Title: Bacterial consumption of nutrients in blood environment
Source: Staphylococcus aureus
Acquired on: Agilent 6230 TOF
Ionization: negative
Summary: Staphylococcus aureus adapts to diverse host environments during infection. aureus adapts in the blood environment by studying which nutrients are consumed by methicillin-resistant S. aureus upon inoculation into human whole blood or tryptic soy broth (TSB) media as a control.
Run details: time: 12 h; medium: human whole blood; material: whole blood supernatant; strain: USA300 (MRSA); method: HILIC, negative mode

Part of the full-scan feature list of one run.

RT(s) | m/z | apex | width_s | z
1011 | 656.880 | 8.9e3 | 170 | -
1011 | 211.957 | 8.6e3 | 14 | -
1011 | 398.905 | 7.1e3 | 24 | -
1012 | 322.918 | 7.0e3 | 15 | -
1012 | 454.861 | 6.6e3 | 27 | -
1013 | 128.971 | 1.6e4 | 217 | -
1013 | 376.909 | 9.4e3 | 15 | -
1013 | 318.929 | 6.9e3 | 12 | -
1014 | 1037.998 | 1.1e4 | 4 | -
1014 | 414.886 | 8.5e3 | 71 | -
1014 | 190.930 | 8.4e3 | 32 | -
1014 | 354.923 | 7.4e3 | 10 | -
1014 | 422.862 | 6.3e3 | 69 | -
1015 | 474.878 | 6.6e3 | 8 | -
1016 | 281.006 | 1.2e4 | 52 | -
1016 | 352.917 | 8.7e3 | 10 | -
1016 | 490.874 | 7.0e3 | 8 | -
1016 | 460.872 | 6.5e3 | 11 | -
1016 | 456.867 | 6.1e3 | 11 | -
1016 | 508.852 | 5.9e3 | 15 | -
1017 | 368.899 | 1.2e4 | 131 | -
1017 | 217.021 | 6.1e3 | 13 | -
1018 | 111.864 | 1.2e4 | 24 | -
1018 | 258.921 | 9.6e3 | 105 | -
1018 | 175.966 | 5.8e3 | 9 | -
1019 | 486.868 | 7.6e3 | 66 | -
1019 | 436.873 | 7.1e3 | 20 | -
1019 | 484.876 | 6.1e3 | 11 | -
1019 | 290.999 | 6.1e3 | 72 | -
1019 | 498.841 | 6.0e3 | 10 | -
1020 | 474.874 | 7.1e3 | 24 | -
1020 | 222.945 | 6.1e3 | 9 | -
1021 | 212.957 | 1.3e4 | 27 | -
1021 | 236.950 | 6.6e3 | 13 | -
1021 | 122.975 | 5.9e3 | 115 | -
1022 | 1021.623 | 1.2e4 | 12 | -
1022 | 240.930 | 9.0e3 | 7 | -
1022 | 395.917 | 6.4e3 | 92 | -
1022 | 446.875 | 6.4e3 | 12 | -
1023 | 196.948 | 1.2e4 | 45 | -
1023 | 234.918 | 7.7e3 | 36 | -
1023 | 466.870 | 7.6e3 | 38 | -
1025 | 290.934 | 9.4e3 | 24 | -
1025 | 407.900 | 6.2e3 | 31 | -
1025 | 352.909 | 6.1e3 | 10 | -
1025 | 582.842 | 6.0e3 | 11 | -
1026 | 312.908 | 8.2e3 | 169 | -
1026 | 231.954 | 7.0e3 | 95 | -
1027 | 1037.998 | 9.2e3 | 7 | -
1027 | 374.906 | 7.9e3 | 32 | -
1028 | 211.958 | 9.8e3 | 13 | -
1028 | 438.882 | 7.5e3 | 10 | -
1028 | 354.917 | 7.0e3 | 26 | -
1029 | 356.914 | 9.5e3 | 58 | -
1029 | 175.966 | 6.5e3 | 6 | -
1029 | 422.857 | 6.0e3 | 7 | -
1030 | 482.859 | 6.0e3 | 12 | -
1031 | 470.861 | 6.3e3 | 13 | -
1033 | 258.919 | 8.5e3 | 6 | -
1033 | 190.931 | 8.0e3 | 67 | -
1033 | 524.836 | 6.0e3 | 19 | -
1034 | 209.957 | 1.7e4 | 19 | -
1034 | 196.951 | 1.0e4 | 13 | -
1034 | 221.956 | 6.7e3 | 60 | -
1034 | 544.838 | 6.0e3 | 7 | -
1035 | 294.896 | 8.5e3 | 23 | -
1035 | 446.871 | 7.3e3 | 15 | -
1035 | 222.950 | 6.5e3 | 7 | -
1035 | 514.850 | 5.8e3 | 19 | -
1037 | 534.850 | 6.0e3 | 26 | -
1037 | 474.870 | 5.9e3 | 19 | -
1038 | 460.868 | 7.6e3 | 38 | -
1038 | 489.885 | 6.5e3 | 45 | -
1038 | 454.854 | 6.2e3 | 18 | -
1038 | 544.832 | 5.9e3 | 60 | -
1039 | 456.873 | 6.4e3 | 50 | -
1040 | 362.888 | 1.4e4 | 7 | -
1040 | 175.963 | 8.5e3 | 7 | -
1041 | 1022.563 | 8.1e3 | 6 | -
1041 | 432.869 | 7.7e3 | 256 | -
1041 | 318.930 | 7.0e3 | 34 | -
1041 | 116.927 | 5.9e3 | 23 | -
1042 | 290.937 | 9.8e3 | 16 | -
1042 | 284.945 | 7.8e3 | 10 | -
1042 | 217.016 | 6.4e3 | 12 | -
1043 | 240.932 | 1.1e4 | 55 | -
1043 | 522.830 | 7.6e3 | 9 | -
1044 | 211.954 | 8.7e3 | 11 | -
1045 | 212.958 | 1.2e4 | 7 | -
1045 | 1035.804 | 7.9e3 | 11 | -
1046 | 250.962 | 1.2e4 | 255 | -
1046 | 462.852 | 6.8e3 | 46 | -
1046 | 175.966 | 6.1e3 | 9 | -
1047 | 258.921 | 8.0e3 | 24 | -
1047 | 352.915 | 6.5e3 | 9 | -
1048 | 474.876 | 7.0e3 | 51 | -
1049 | 362.882 | 1.4e4 | 31 | -
1049 | 252.934 | 7.3e3 | 15 | -
1049 | 582.836 | 6.3e3 | 31 | -
1049 | 335.930 | 6.1e3 | 19 | -
